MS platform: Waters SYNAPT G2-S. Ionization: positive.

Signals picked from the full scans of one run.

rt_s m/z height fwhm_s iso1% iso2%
122 302.5252 1.4e3 38 - -
122 266.5606 1.3e3 21 - -
122 488.1099 1.3e3 24 - -
122 684.0684 1.1e3 34 - -
122 246.5631 1.0e3 21 - -
122 391.2062 8.8e2 16 - -
122 696.0826 8.6e2 46 - -
122 614.4056 8.4e2 21 - -
122 359.9955 8.3e2 16 - -
122 613.7093 7.1e2 16 - -
122 503.2530 6.0e2 36 - -
126 278.1309 6.0e3 16 - -
126 402.1250 5.4e3 26 - -
126 332.1089 4.7e3 26 - -
126 292.2009 3.7e3 24 - -
126 366.1274 3.7e3 16 - -
126 675.0724 3.1e3 29 - -
126 717.0531 1.9e3 51 - -
126 574.0908 1.9e3 38 - -
126 361.0003 1.9e3 34 - -
126 241.1543 1.7e3 55 - -
126 362.0071 1.6e3 38 - -
126 710.0339 1.3e3 51 - -
126 309.0789 1.1e3 41 - -
126 260.0746 1.1e3 24 - -
126 150.0543 9.0e2 26 - -
126 589.1338 6.6e2 38 - -
131 132.1022 4.7e3 29 - -
131 455.0878 4.6e3 34 - -
131 294.1541 3.6e3 29 - -
131 842.2486 1.3e3 36 133 -
131 210.1119 1.2e3 22 - -
131 149.0220 1.1e3 50 - -
131 839.2451 8.8e2 34 - -
131 128.0706 8.6e2 24 - -
131 413.2635 8.3e2 49 - -
131 681.0937 7.5e2 29 - -
131 500.2527 7.4e2 46 - -
134 280.0912 1.0e4 38 11 -
134 296.0647 3.8e3 25 - -
134 122.0240 2.8e3 17 - -
134 159.1127 2.7e3 26 - -
134 144.1020 2.3e3 38 - -
134 338.1171 2.2e3 33 - -
134 477.0695 2.2e3 29 - -
134 159.0653 2.1e3 29 - -
134 127.0388 2.1e3 41 - -
134 221.0183 1.8e3 41 - -
134 398.0758 1.5e3 24 - -
134 444.0288 1.0e3 29 - -
134 239.1014 8.0e2 43 - -
134 296.5710 6.8e2 21 - -
139 118.0866 4.8e3 67 - -
139 361.0921 3.3e3 29 49 -
139 173.1284 3.1e3 41 - -
139 841.1520 2.9e3 29 37 -
139 308.5726 2.3e3 29 - -
139 193.1080 2.2e3 17 - -
139 204.0561 1.6e3 34 - -
139 274.0909 1.4e3 29 - -
139 341.5870 1.3e3 21 - -
139 256.0811 1.2e3 24 - -
139 410.5911 1.2e3 24 - -
139 156.0421 1.2e3 67 - -
139 380.0605 1.1e3 21 - -
139 337.5734 9.9e2 24 - -
139 265.0244 9.1e2 29 - -
139 347.0647 7.5e2 24 - -
139 739.1861 7.4e2 21 - -
139 162.0765 6.9e2 21 - -
139 164.9298 6.8e2 20 - -
139 338.5809 6.8e2 17 - -
139 562.1280 6.1e2 41 - -
139 153.9117 5.6e2 29 - -
139 323.5774 5.5e2 17 - -
143 390.0933 7.6e3 29 34 -
143 819.1703 5.5e3 29 34 23
143 136.0395 5.4e3 20 - -
143 813.1580 5.4e3 29 32 23
143 347.0873 4.5e3 29 - -
143 175.0478 4.4e3 17 - -
143 305.5765 4.0e3 29 - -
143 388.1081 4.0e3 29 - -
143 828.1199 3.8e3 29 - -
143 314.5804 3.7e3 29 35 -
143 281.5659 2.9e3 29 34 -
143 835.1385 2.3e3 24 49 -
143 389.0704 2.1e3 24 38 -
143 154.0492 1.8e3 20 - -
143 332.5816 1.6e3 25 42 -
143 188.0703 1.6e3 58 - -
143 407.0804 1.5e3 21 - -
143 136.9315 1.4e3 46 - -
143 193.9298 1.1e3 29 - -
143 352.0866 1.1e3 21 - -
143 151.9225 8.5e2 32 - -
143 245.0891 8.5e2 32 - -
143 434.1211 8.1e2 17 - -
143 143.0321 7.1e2 62 - -
143 226.0702 6.6e2 24 - -
143 185.9604 5.3e2 24 - -
143 182.0816 4.3e2 25 - -
143 309.5702 4.1e2 17 - -
148 153.0659 6.3e3 20 - -
148 757.1965 4.0e3 29 30 24
148 829.1249 3.5e3 24 - -
148 223.1072 3.2e3 29 - -
148 386.0997 1.4e3 38 - -
148 245.1600 1.4e3 20 - -
148 173.0806 1.1e3 62 - -
148 238.0698 1.0e3 24 - -
148 388.0519 1.0e3 20 - -
148 508.0039 9.6e2 32 - -
148 610.1473 9.6e2 17 - -
148 399.0970 9.5e2 21 - -
148 208.0597 7.7e2 21 - -
148 191.0395 7.6e2 20 - -
148 158.9969 5.3e2 17 - -
148 215.9712 5.3e2 29 - -
148 210.0498 5.1e2 20 - -
148 415.0685 5.0e2 21 - -
151 236.0773 1.0e4 17 - -
151 232.1538 9.2e3 37 11 -
151 291.1040 7.6e3 17 - -
151 439.0465 6.6e3 12 25 47
151 445.0649 4.7e3 12 - -
151 232.0638 3.8e3 17 - -
151 178.0722 3.2e3 17 - -
151 248.9937 2.6e3 12 - -
151 313.0840 1.9e3 20 - -
151 296.0804 1.9e3 12 - -
151 167.1179 1.5e3 41 - -
151 362.0873 1.4e3 29 - -
151 342.1326 1.0e3 20 - -
151 268.9110 6.1e2 29 - -
151 139.9884 5.7e2 20 - -
155 507.2495 1.2e3 25 66 -
160 202.1074 4.5e3 17 - -
160 191.0842 1.4e3 24 - -
160 344.0471 1.1e3 20 - -
160 633.1808 7.8e2 36 - -
160 100.9575 4.8e2 20 - -
163 322.0642 4.3e3 25 - -
163 329.0248 3.6e3 33 - -
163 637.1446 1.3e3 29 - -
163 460.1345 1.1e3 24 - -
163 665.0816 8.9e2 17 - -
163 260.1488 6.7e2 17 - -
163 197.0246 6.5e2 29 - -
168 327.0025 7.1e3 17 - -
168 175.0019 7.0e3 25 - -
168 603.1115 6.9e3 20 27 -
168 120.0195 4.0e3 20 - -
168 454.0401 4.0e3 17 - -
168 353.0393 3.6e3 25 - -
168 208.9753 3.3e3 20 - -
168 181.0100 2.7e3 25 - -
168 250.9845 2.5e3 34 - -
168 329.0036 2.2e3 17 - -
168 650.1021 2.0e3 26 - -
168 323.0050 1.9e3 20 - -
168 263.0752 1.8e3 20 - -
168 275.9920 1.6e3 17 - -
168 190.9649 1.6e3 17 - -
168 137.1257 1.6e3 17 - -
168 613.0663 1.5e3 17 - -
168 349.1164 1.3e3 17 - -
168 225.9780 1.3e3 17 - -
168 253.9726 1.1e3 17 - -
168 325.0060 1.1e3 17 - -
168 207.9674 1.1e3 17 - -
168 235.0151 1.0e3 29 - -
168 137.3122 1.0e3 17 - -
168 267.9884 8.7e2 17 - -
168 369.0102 8.5e2 17 - -
168 597.1007 7.5e2 17 - -
168 176.9999 6.1e2 22 - -
172 311.0305 7.5e3 17 - -
172 249.9778 6.7e3 20 - -
172 135.0304 6.5e3 17 - -
172 140.0685 5.4e3 58 - -
172 174.9923 5.2e3 20 - -
172 537.1660 5.2e3 13 - -
172 327.5957 5.1e3 20 33 -
172 191.9726 4.5e3 20 - -
172 525.1406 3.7e3 24 - -
172 673.0882 3.4e3 29 - -
172 156.0191 3.3e3 17 - -
172 742.1983 3.0e3 20 - -
172 174.0385 2.5e3 17 - -
172 236.9699 2.3e3 20 - -
172 192.9804 2.2e3 20 - -
172 284.0962 1.8e3 17 - -
172 575.1203 1.7e3 17 - -
172 321.9982 1.5e3 20 - -
172 382.0200 1.3e3 17 - -
172 460.1267 1.3e3 41 - -
172 451.1218 8.3e2 25 - -
172 319.0837 8.1e2 38 - -
172 182.1292 7.2e2 22 - -
